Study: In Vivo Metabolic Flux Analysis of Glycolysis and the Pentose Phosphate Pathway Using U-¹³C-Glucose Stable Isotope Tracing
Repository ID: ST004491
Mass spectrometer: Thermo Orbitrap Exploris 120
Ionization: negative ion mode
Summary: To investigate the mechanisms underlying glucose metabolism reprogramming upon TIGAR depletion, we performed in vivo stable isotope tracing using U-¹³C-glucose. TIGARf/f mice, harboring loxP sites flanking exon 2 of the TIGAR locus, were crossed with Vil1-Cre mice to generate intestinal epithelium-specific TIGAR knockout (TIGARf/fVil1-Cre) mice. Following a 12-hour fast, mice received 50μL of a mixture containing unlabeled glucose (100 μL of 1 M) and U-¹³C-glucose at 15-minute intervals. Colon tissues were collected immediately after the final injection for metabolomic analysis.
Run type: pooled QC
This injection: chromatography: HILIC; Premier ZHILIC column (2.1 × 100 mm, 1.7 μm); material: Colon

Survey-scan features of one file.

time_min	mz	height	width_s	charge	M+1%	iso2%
3.37	354.8755	2.7e5	2	-	-	-
3.37	121.0156	2.6e5	2	-	-	-
3.37	161.0218	2.6e5	3	-	-	-
3.37	131.0350	2.6e5	8	-	-	-
3.37	80.0016	2.5e5	4	-	-	-
3.37	146.0347	2.4e5	4	-	-	-
3.37	196.9033	2.3e5	3	-	-	-
3.37	221.8424	2.3e5	3	-	-	-
3.37	83.0138	2.2e5	4	-	-	-
3.37	118.0159	2.1e5	3	-	-	-
3.37	325.0806	2.0e5	3	-	-	-
3.37	144.0311	2.0e5	3	-	-	-
3.37	262.7839	1.9e5	3	-	-	-
3.37	161.8421	1.9e5	3	-	-	-
3.37	117.9287	1.9e5	6	-	-	-
3.37	220.9710	1.8e5	5	-	-	-
3.37	231.8026	1.7e5	3	-	-	-
3.37	202.0734	1.7e5	3	-	-	-
3.37	246.0255	1.7e5	2	-	-	-
3.37	300.7489	1.6e5	3	-	-	-
3.37	210.9828	1.6e5	3	-	-	-
3.37	351.8763	1.5e5	5	-	-	-
3.37	302.7462	1.5e5	3	-	-	-
3.37	373.1401	1.5e5	2	-	-	-
3.37	504.2633	1.5e5	5	-	-	-
3.37	352.8747	1.4e5	3	-	-	-
3.37	224.8192	1.4e5	5	-	-	-
3.37	197.1546	1.3e5	5	-	-	-
3.37	316.8904	1.3e5	5	-	-	-
3.37	204.0877	1.3e5	5	-	-	-
3.37	259.8161	1.3e5	4	-	-	-
3.37	209.9339	1.3e5	4	-	-	-
3.38	182.9300	1.2e6	3	1	14	48
3.38	170.8331	8.9e5	4	-	-	-
3.38	293.1758	6.6e5	2	-	-	-
3.38	189.8613	5.8e5	3	-	-	-
3.38	172.8301	5.2e5	3	-	-	-
3.38	268.8009	5.0e5	2	-	-	-
3.38	191.8580	4.5e5	3	-	-	-
3.38	210.8422	4.4e5	2	-	-	-
